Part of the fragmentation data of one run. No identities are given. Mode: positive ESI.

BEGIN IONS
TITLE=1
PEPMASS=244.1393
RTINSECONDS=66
83.019 13
84.050 3
84.999 100
86.006 4
101.032 8
114.067 3
121.000 5
130.041 4
144.080 5
148.050 5
175.102 3
185.061 11
209.017 3
228.063 4
END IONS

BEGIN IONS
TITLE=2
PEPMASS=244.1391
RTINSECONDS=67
83.018 16
84.051 5
84.999 100
86.002 4
101.032 7
120.055 3
121.004 6
144.079 9
148.051 5
154.978 3
156.058 3
185.061 11
187.055 4
244.137 4
END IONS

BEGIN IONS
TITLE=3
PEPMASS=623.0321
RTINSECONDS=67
289.930 4
331.945 9
351.951 7
393.962 16
413.969 10
415.966 11
455.983 17
457.981 4
475.989 18
477.985 30
540.003 86
541.008 9
558.014 26
623.031 100
END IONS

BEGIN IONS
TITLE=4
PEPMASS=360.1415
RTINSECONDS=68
70.033 23
84.052 9
84.999 67
86.067 12
91.012 8
97.001 24
109.001 12
110.043 14
127.015 40
129.077 22
136.038 100
140.044 10
145.026 52
245.097 29
END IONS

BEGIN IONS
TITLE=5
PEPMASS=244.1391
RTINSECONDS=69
70.034 3
83.020 14
84.051 5
84.999 100
86.002 3
101.032 5
121.003 5
130.041 3
144.078 4
172.992 3
185.062 15
187.059 3
191.004 3
244.138 4
END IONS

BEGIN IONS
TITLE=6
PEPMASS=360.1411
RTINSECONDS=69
70.034 20
74.031 11
84.051 11
84.999 55
96.999 22
109.002 15
110.045 19
127.014 35
129.076 32
136.038 100
145.027 50
163.037 20
181.079 12
245.099 27
END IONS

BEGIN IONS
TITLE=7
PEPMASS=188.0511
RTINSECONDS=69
89.009 8
91.024 9
115.027 11
116.023 41
118.039 51
130.041 10
142.042 9
143.049 30
144.021 69
144.048 13
145.053 11
146.037 20
162.033 100
170.075 15
END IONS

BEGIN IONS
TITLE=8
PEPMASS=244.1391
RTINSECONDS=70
70.034 3
83.019 21
84.052 4
84.999 100
86.004 5
101.032 8
110.046 4
121.002 5
144.076 4
146.038 3
185.060 11
187.053 3
209.014 3
209.111 3
END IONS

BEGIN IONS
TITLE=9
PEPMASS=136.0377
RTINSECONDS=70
78.003 11
79.011 5
91.026 6
91.996 23
94.012 4
95.021 6
109.025 5
119.010 100
120.012 7
121.002 13
136.037 51
END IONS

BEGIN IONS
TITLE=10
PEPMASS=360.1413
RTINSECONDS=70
84.015 13
84.052 16
84.999 60
86.066 11
97.000 21
109.002 9
110.045 14
127.013 47
129.078 8
136.038 100
145.026 50
163.038 12
185.074 8
245.095 10
END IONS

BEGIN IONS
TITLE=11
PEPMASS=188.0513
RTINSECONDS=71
89.009 9
91.025 11
115.028 13
116.024 27
117.032 8
118.040 35
142.041 5
143.050 31
144.021 55
144.047 11
146.038 9
162.033 100
163.036 6
170.073 5
END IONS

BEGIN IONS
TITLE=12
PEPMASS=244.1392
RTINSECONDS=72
83.020 19
84.050 7
84.999 100
86.002 3
101.032 4
110.045 3
121.003 5
129.077 5
144.078 5
146.036 4
154.979 5
185.061 14
191.004 3
219.007 3
END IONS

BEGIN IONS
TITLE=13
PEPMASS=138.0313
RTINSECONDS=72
77.009 11
78.003 37
79.012 26
91.996 14
95.019 14
96.016 17
105.021 13
106.000 7
108.018 16
119.010 24
121.005 38
124.014 10
136.038 21
138.031 100
END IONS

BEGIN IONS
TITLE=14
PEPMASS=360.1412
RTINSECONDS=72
70.033 30
84.051 18
84.999 100
86.067 42
97.001 45
109.000 26
110.045 32
127.013 60
129.078 45
132.078 17
136.038 82
140.047 45
145.027 89
245.101 17
END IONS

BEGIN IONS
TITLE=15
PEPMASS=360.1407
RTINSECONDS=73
70.034 20
84.014 19
84.052 18
84.999 100
86.068 20
97.000 37
109.001 24
127.014 65
132.077 17
136.039 32
140.047 26
145.026 71
158.059 16
181.077 21
END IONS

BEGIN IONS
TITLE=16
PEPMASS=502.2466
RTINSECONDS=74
70.033 8
86.066 8
127.061 45
129.078 14
136.039 9
155.059 100
183.128 13
185.070 8
211.128 12
213.069 8
240.156 9
268.150 8
270.092 7
284.112 13
END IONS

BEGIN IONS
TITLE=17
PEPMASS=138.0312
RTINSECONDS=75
77.008 20
78.003 48
79.011 42
80.018 7
93.006 7
95.020 11
96.016 19
105.016 9
108.017 13
111.018 7
119.011 5
121.008 26
124.015 7
138.031 100
END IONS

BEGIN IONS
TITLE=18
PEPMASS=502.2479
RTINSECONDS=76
70.034 11
86.066 7
110.045 7
127.062 48
129.078 24
143.095 7
155.059 100
183.128 16
199.090 8
213.070 9
235.077 13
268.153 18
284.110 8
500.280 9
END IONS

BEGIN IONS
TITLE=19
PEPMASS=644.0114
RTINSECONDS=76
116.046 13
172.086 9
197.084 23
214.109 23
217.101 10
226.059 8
231.082 15
296.161 40
342.112 8
359.146 11
365.097 10
412.260 13
642.354 100
644.006 26
END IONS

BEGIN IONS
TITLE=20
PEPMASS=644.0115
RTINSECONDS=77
70.033 7
129.080 8
155.061 13
172.090 8
197.086 16
214.110 9
217.099 12
227.083 13
231.080 13
300.181 14
313.187 8
527.324 8
642.357 100
644.007 30
END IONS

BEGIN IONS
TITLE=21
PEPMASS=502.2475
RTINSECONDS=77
70.034 14
86.067 13
127.061 56
129.078 23
155.060 100
169.078 8
183.129 20
197.108 13
211.128 8
235.078 11
240.156 15
268.153 15
369.203 12
500.280 8
END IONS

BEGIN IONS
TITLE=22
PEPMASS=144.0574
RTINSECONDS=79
77.006 8
84.050 8
91.024 16
104.023 9
111.995 11
113.000 12
115.028 100
116.032 15
117.032 49
118.046 8
126.015 10
127.027 16
142.042 20
144.057 71
END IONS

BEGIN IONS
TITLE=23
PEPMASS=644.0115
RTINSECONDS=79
129.076 10
197.086 13
201.107 7
213.069 10
214.111 10
217.100 16
229.137 7
231.082 20
296.160 20
330.160 8
342.118 8
384.264 6
642.361 100
644.012 13
END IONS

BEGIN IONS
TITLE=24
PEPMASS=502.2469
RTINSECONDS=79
70.033 15
127.061 65
129.077 14
133.036 9
155.059 100
156.062 14
169.077 9
183.128 15
187.087 10
217.063 12
235.078 11
240.153 12
268.154 13
369.208 11
END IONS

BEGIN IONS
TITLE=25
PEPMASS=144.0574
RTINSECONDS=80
77.006 7
82.027 4
84.015 8
91.025 19
103.982 5
115.028 62
116.034 14
117.033 39
118.035 8
127.029 15
128.025 25
129.033 8
144.058 100
END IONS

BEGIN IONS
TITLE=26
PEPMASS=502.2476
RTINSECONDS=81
70.033 22
127.062 52
129.076 10
155.060 100
156.060 8
183.129 20
187.089 11
211.126 15
215.084 10
235.075 12
240.156 13
268.149 10
270.094 10
484.237 9
END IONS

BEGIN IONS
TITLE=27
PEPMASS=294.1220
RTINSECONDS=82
91.025 20
119.047 40
120.055 100
129.078 27
132.058 32
136.053 49
146.037 24
159.067 35
170.077 76
184.092 40
188.051 41
212.090 37
230.102 86
248.114 65
END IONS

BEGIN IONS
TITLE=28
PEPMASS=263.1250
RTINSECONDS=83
70.034 90
84.051 21
118.039 28
120.055 60
130.042 17
132.057 37
143.049 19
144.057 21
146.037 98
159.069 16
170.040 33
188.052 100
191.004 15
202.016 22
END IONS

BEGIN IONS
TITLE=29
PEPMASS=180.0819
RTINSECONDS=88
77.007 3
91.027 9
93.040 5
95.020 4
103.026 52
104.031 3
105.015 3
118.035 3
120.055 100
121.039 12
121.060 6
END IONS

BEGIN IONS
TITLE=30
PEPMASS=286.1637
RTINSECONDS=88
70.033 51
84.014 19
84.051 13
86.067 10
95.034 11
110.045 100
127.062 61
129.077 21
152.036 16
155.060 18
156.056 25
229.139 39
238.176 31
284.188 10
END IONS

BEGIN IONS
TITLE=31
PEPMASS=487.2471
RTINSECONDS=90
70.033 18
127.062 18
129.079 24
143.095 15
145.037 37
155.060 47
183.129 18
202.062 12
220.076 14
242.100 21
299.123 31
312.180 11
317.135 100
318.138 24
END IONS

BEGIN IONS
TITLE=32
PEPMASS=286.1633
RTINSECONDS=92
70.034 55
86.067 18
95.033 9
110.045 100
127.061 69
129.078 13
155.059 25
156.054 12
162.000 8
175.099 12
191.002 9
229.138 27
238.177 22
284.182 18
END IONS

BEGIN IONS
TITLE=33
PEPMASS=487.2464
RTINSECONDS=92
70.035 30
127.062 24
129.078 22
130.024 13
145.037 39
155.059 83
163.052 12
183.131 20
220.074 13
242.100 34
246.149 15
299.122 20
317.135 100
318.139 17
END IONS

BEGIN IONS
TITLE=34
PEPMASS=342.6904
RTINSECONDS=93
70.034 57
84.051 49
86.067 27
129.078 100
226.139 82
229.137 35
245.097 62
254.136 26
255.160 24
267.120 26
283.162 25
309.135 39
309.180 24
327.193 60
END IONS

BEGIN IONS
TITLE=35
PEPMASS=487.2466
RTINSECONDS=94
70.033 35
127.061 24
129.077 36
143.096 36
145.037 47
155.059 87
183.129 33
199.053 22
215.121 28
242.099 37
299.121 36
317.134 100
318.137 18
374.147 19
END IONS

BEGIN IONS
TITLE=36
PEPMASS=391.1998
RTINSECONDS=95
116.045 8
164.085 11
194.098 4
212.111 20
229.137 6
230.122 100
231.125 16
242.089 5
248.134 7
307.154 34
308.156 8
355.177 27
356.177 4
373.187 8
END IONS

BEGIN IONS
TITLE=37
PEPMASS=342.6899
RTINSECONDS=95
70.034 60
84.051 65
86.067 19
129.077 100
181.113 24
226.138 59
229.136 27
245.098 63
254.134 32
255.160 23
267.121 17
309.182 22
323.199 18
327.191 49
END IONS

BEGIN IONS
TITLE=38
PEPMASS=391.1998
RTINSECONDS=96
116.044 9
129.078 6
164.085 13
194.100 6
212.110 16
229.139 7
230.123 100
231.125 11
242.087 6
248.136 7
307.152 37
308.156 6
355.178 24
373.189 7
END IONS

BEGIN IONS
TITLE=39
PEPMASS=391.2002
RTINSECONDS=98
86.067 7
116.044 10
164.086 11
194.099 6
212.111 18
230.122 100
231.125 12
242.086 6
248.135 5
307.154 30
308.157 6
355.177 30
356.182 5
373.187 7
END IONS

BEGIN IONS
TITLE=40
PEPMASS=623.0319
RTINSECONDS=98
289.934 5
331.942 7
351.953 5
393.963 13
413.971 11
415.967 11
455.984 10
457.980 7
475.988 15
477.984 29
540.004 78
541.007 9
558.014 24
623.032 100
END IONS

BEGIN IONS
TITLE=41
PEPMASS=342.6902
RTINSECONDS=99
70.034 72
84.051 28
115.060 21
129.078 100
181.113 28
187.125 21
226.139 75
227.089 20
245.098 88
254.137 52
255.161 22
258.131 19
309.181 18
327.192 57
END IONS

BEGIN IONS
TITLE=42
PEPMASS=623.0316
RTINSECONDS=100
289.933 5
331.944 7
351.950 5
393.964 15
413.971 10
415.967 11
455.980 14
457.976 5
475.990 15
477.985 29
540.003 76
541.007 7
558.015 25
623.033 100
END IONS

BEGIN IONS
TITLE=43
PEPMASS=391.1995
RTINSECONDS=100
86.067 8
116.044 8
129.077 6
164.085 9
194.097 6
212.110 17
230.122 100
231.126 15
242.086 7
307.154 32
308.157 6
337.163 6
355.177 25
373.192 7
END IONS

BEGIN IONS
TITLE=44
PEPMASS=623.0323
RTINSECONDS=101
289.932 6
331.944 10
351.950 5
393.964 19
413.973 12
415.966 14
455.982 18
457.975 5
475.988 20
477.986 33
540.004 84
541.006 10
558.016 30
623.031 100
END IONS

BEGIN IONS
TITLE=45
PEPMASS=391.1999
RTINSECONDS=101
116.045 10
128.082 6
129.077 6
164.087 9
194.100 8
212.111 11
229.138 9
230.123 100
231.126 12
242.086 6
248.133 7
307.153 26
355.177 30
373.186 9
END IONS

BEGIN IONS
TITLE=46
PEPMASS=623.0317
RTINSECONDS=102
289.931 7
331.944 12
351.952 7
393.963 23
413.971 14
415.968 10
455.982 18
457.979 7
475.990 19
477.984 38
540.003 91
541.008 10
558.016 31
623.031 100
END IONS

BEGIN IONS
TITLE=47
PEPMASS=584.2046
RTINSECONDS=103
147.035 29
149.053 15
177.011 17
181.028 11
231.028 32
254.048 8
293.085 8
325.089 100
326.092 16
327.085 11
437.144 12
454.137 28
455.142 8
566.191 9
END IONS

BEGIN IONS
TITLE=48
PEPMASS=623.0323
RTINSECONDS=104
269.923 5
289.933 6
331.944 10
393.963 16
413.970 12
415.966 12
455.983 14
457.977 6
475.991 19
477.986 33
540.003 88
541.010 10
558.013 31
623.031 100
END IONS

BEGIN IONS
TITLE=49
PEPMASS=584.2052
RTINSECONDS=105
147.036 22
149.053 11
177.013 16
181.027 8
231.027 27
232.031 6
254.048 11
325.089 100
326.092 14
379.103 12
436.127 6
437.144 15
454.138 19
566.196 10
END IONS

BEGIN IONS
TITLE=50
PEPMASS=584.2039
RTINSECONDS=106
147.035 43
149.051 13
177.013 20
199.052 9
208.987 8
231.028 25
254.050 9
288.053 9
293.088 9
325.089 100
326.090 13
379.102 14
437.141 14
454.136 24
END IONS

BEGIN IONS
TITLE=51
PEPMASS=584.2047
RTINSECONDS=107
147.036 41
149.051 17
177.013 22
181.029 11
199.054 10
231.027 50
254.049 12
325.089 100
326.093 13
327.086 12
379.104 10
437.145 17
454.137 21
566.191 12
END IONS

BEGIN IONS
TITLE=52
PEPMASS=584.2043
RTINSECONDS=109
147.036 34
149.053 15
177.011 10
181.027 11
231.028 33
254.048 10
288.051 8
325.089 100
326.095 18
327.091 16
379.106 10
437.144 16
454.136 26
566.192 10
END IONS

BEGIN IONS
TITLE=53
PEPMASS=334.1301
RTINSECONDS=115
84.014 13
110.045 15
129.078 16
130.041 26
132.056 9
146.036 36
156.055 21
157.053 9
159.069 28
170.042 16
188.051 100
205.078 16
225.085 9
270.109 15
END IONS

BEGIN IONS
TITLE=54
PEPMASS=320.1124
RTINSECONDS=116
84.050 12
110.044 13
129.077 11
130.040 25
132.058 9
143.023 8
144.056 12
146.036 40
158.062 11
159.070 21
169.055 11
170.039 11
188.051 100
205.080 11
END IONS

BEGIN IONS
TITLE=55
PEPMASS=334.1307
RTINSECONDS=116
84.014 19
110.046 13
129.078 10
130.040 30
132.057 23
146.038 42
156.055 8
159.070 24
170.040 9
188.051 100
205.079 11
225.085 9
261.014 11
270.108 26
END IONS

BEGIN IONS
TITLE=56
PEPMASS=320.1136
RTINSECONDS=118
84.051 9
88.009 8
110.046 10
120.054 13
129.076 11
130.040 30
132.055 15
144.060 14
146.037 57
147.043 6
158.064 9
159.070 20
170.041 9
188.052 100
END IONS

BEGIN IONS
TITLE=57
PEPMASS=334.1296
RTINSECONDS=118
84.014 12
84.052 9
110.045 9
129.077 6
130.041 26
132.056 12
144.058 6
146.037 30
156.054 6
159.070 14
170.037 10
188.051 100
225.081 6
270.111 9
END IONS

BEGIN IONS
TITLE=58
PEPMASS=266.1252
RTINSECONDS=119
70.034 6
84.051 7
84.999 100
86.001 7
91.026 7
105.007 19
110.046 12
120.054 19
129.078 10
134.979 7
136.038 24
175.100 6
207.045 13
266.125 7
END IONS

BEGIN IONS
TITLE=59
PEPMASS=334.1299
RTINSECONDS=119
84.015 7
110.045 7
130.041 19
132.056 11
139.028 8
144.058 8
146.037 29
159.071 14
170.040 7
187.065 7
188.051 100
205.080 12
261.013 7
270.111 15
END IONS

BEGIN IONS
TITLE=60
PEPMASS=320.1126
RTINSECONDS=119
84.051 11
110.044 13
116.045 9
118.040 9
120.057 15
129.079 15
130.041 32
132.056 21
144.058 9
146.037 36
159.068 33
169.053 14
188.051 100
205.078 11
END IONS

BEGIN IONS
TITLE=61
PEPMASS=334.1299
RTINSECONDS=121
84.014 11
86.068 5
110.044 5
130.042 28
132.056 15
136.053 6
144.058 10
146.037 33
159.070 15
170.039 11
188.051 100
189.054 12
205.080 10
270.108 13
END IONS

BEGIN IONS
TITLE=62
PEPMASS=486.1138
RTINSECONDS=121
110.043 13
129.078 20
145.038 100
146.040 14
148.982 9
153.045 13
155.058 12
159.984 9
178.997 11
194.994 25
199.053 20
211.054 21
264.019 24
411.080 15
END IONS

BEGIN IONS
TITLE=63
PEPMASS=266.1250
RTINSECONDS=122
70.035 9
84.052 6
84.999 100
103.027 8
105.006 30
110.046 10
120.056 19
136.038 22
144.079 6
161.036 7
162.032 6
164.047 7
165.035 7
207.046 8
END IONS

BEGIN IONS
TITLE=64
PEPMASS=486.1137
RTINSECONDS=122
70.034 10
86.067 10
116.007 8
129.077 10
130.025 13
145.038 100
153.044 9
155.061 8
194.993 20
199.052 17
211.054 21
236.022 9
264.018 21
411.081 7
END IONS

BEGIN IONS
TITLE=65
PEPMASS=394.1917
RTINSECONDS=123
84.014 43
84.051 78
102.028 43
129.078 100
130.061 24
136.052 22
147.090 24
188.052 19
213.073 17
227.090 21
260.063 20
262.125 24
300.110 18
319.149 41
END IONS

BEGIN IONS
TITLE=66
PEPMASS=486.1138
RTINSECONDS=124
84.016 11
129.078 16
130.026 15
145.038 100
148.981 11
178.996 10
193.013 10
194.008 10
194.994 19
199.052 16
211.054 25
236.022 10
264.019 22
411.077 10
END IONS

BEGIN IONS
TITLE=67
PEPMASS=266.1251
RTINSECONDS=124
84.052 9
84.999 100
103.026 5
105.006 33
120.056 15
123.019 12
136.039 18
144.082 5
146.043 9
161.043 7
164.049 12
178.065 8
207.046 11
266.124 9
END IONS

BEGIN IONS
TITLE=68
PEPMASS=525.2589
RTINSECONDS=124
84.052 81
86.068 26
129.077 100
130.062 19
147.092 24
169.113 18
185.071 23
213.070 31
231.082 19
319.150 27
390.194 38
501.231 18
519.238 31
525.259 51
END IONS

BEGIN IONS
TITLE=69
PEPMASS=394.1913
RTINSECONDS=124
84.051 50
86.067 18
102.027 30
110.046 22
127.024 17
129.077 100
130.063 28
136.037 15
147.089 25
155.060 17
188.050 15
213.070 17
319.151 28
390.187 24
END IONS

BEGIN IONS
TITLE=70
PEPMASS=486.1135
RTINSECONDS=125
110.044 10
129.080 12
130.025 20
145.038 100
146.043 10
155.060 10
178.996 11
194.007 10
194.993 24
199.053 17
206.992 10
211.054 17
236.024 11
264.018 23
END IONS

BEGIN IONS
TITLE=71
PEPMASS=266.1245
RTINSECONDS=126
84.051 8
84.999 100
105.007 25
120.056 31
123.019 7
135.065 9
136.038 16
161.037 10
164.047 14
189.073 6
193.029 9
206.083 6
207.052 9
266.124 14
END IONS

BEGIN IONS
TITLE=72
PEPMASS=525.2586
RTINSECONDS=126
84.051 75
129.077 100
130.062 20
136.051 16
147.090 18
169.111 16
185.073 23
213.067 34
227.089 17
240.120 15
319.151 33
390.191 29
519.922 16
525.258 32
END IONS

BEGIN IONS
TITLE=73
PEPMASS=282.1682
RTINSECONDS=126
84.014 4
84.051 5
110.044 15
120.055 4
129.078 6
152.036 4
156.052 3
165.080 5
218.150 4
221.148 7
236.160 100
237.162 14
238.168 3
282.168 13
END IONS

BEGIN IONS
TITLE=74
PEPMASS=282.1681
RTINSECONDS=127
84.051 9
86.068 5
95.031 3
110.044 18
127.087 3
129.078 11
136.042 3
165.082 6
209.146 3
221.146 6
236.159 100
237.162 13
238.167 4
282.169 8
END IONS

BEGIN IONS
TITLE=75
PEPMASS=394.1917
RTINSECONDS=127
84.015 46
84.051 71
86.067 24
102.027 26
110.043 22
129.077 100
130.061 43
136.038 19
147.091 30
173.071 21
245.097 23
262.125 25
319.153 27
390.190 34
END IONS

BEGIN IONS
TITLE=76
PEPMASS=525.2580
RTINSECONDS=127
84.051 54
86.069 13
110.044 16
129.077 100
136.053 15
155.058 13
185.074 15
187.089 16
213.070 12
226.141 18
313.177 14
319.150 19
390.193 16
525.261 45
END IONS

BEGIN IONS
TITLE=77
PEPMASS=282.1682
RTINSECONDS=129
84.052 6
86.067 5
95.032 4
110.045 16
120.055 2
122.046 2
127.086 3
129.077 7
165.081 3
209.146 3
221.147 7
236.160 100
237.162 11
282.169 10
END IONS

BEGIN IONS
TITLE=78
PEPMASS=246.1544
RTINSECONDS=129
72.049 9
84.052 29
84.999 100
86.067 8
103.029 9
110.045 12
120.055 15
129.077 8
130.062 7
144.083 7
152.085 8
160.062 7
166.064 6
187.076 6
END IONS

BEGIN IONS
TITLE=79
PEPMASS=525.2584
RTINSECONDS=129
84.051 57
86.066 16
110.046 13
129.078 100
155.061 13
185.110 12
203.085 12
231.081 17
240.116 14
319.151 17
341.175 14
359.188 12
390.186 19
525.263 26
END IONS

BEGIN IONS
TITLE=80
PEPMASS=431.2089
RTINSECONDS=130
70.033 77
84.051 34
86.067 49
102.029 27
110.046 32
120.056 35
129.077 68
130.026 18
155.060 22
157.076 30
173.106 22
185.073 100
213.069 40
229.139 24
END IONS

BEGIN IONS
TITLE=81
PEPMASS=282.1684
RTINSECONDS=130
70.033 4
84.015 4
84.051 11
86.067 5
110.045 16
112.060 3
120.056 3
127.088 4
129.078 12
209.149 6
221.150 8
236.159 100
237.161 12
282.169 14
END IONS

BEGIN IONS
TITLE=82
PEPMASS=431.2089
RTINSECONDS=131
70.033 63
84.051 29
86.067 44
110.044 38
129.077 67
130.026 25
169.113 27
185.073 100
195.058 28
201.104 26
213.070 49
215.121 25
219.118 33
300.106 26
END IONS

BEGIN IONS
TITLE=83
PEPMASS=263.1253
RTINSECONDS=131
70.033 10
72.049 8
84.052 12
84.998 27
86.068 6
103.028 12
105.007 10
110.046 6
116.044 27
120.055 100
161.039 6
164.049 7
206.088 8
207.047 6
END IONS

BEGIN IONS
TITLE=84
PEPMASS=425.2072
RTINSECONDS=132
70.033 48
84.014 56
84.051 55
86.067 56
90.026 24
102.028 87
129.078 100
130.025 27
155.059 24
195.093 25
201.068 61
213.069 47
213.105 32
343.155 44
END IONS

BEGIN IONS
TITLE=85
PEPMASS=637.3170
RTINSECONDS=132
84.051 10
86.068 8
129.078 19
201.068 15
226.140 8
449.746 8
450.246 6
528.267 9
557.256 12
593.294 7
628.310 8
628.810 7
635.306 9
637.317 100
END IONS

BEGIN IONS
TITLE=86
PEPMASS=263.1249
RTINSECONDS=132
70.034 8
72.050 7
84.013 5
84.051 9
84.998 39
86.066 5
93.041 6
103.027 11
105.006 12
110.044 8
116.044 19
120.056 100
121.058 6
207.048 5
END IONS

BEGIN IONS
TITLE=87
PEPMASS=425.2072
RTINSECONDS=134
70.034 28
84.015 42
84.051 85
86.068 58
102.027 51
110.045 44
129.078 100
173.072 18
185.074 21
201.070 80
213.070 54
213.105 34
225.094 24
240.116 19
END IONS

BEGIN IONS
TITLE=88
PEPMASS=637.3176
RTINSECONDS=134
84.051 22
102.027 13
129.078 32
136.052 10
141.079 9
156.058 9
201.069 17
219.080 10
226.137 9
231.081 14
302.124 10
592.782 9
635.308 12
637.318 100
END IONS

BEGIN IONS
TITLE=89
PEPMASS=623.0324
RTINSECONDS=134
289.932 7
331.947 9
351.951 5
393.963 15
413.968 11
415.966 10
455.982 13
457.977 4
475.988 18
477.985 31
540.004 87
541.005 8
558.013 26
623.032 100
END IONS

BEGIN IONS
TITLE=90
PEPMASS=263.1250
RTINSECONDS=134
70.034 8
84.051 6
84.999 56
86.067 6
93.043 5
103.026 11
105.007 13
110.045 7
116.045 27
120.055 100
121.059 5
129.077 6
144.077 4
207.047 8
END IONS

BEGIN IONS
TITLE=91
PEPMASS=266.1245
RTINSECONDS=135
84.051 7
84.999 100
86.002 4
86.066 3
105.006 24
110.045 10
120.054 10
121.059 8
123.019 6
135.067 3
136.038 4
144.078 7
207.047 12
266.126 6
END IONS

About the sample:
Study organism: Several mushrooms species
MS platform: impact HD
Extract: methanol
Setting: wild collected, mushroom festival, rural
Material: mushroom fruiting body tissue
Title: Mount Pisgah Mushrooms 2019 Samples
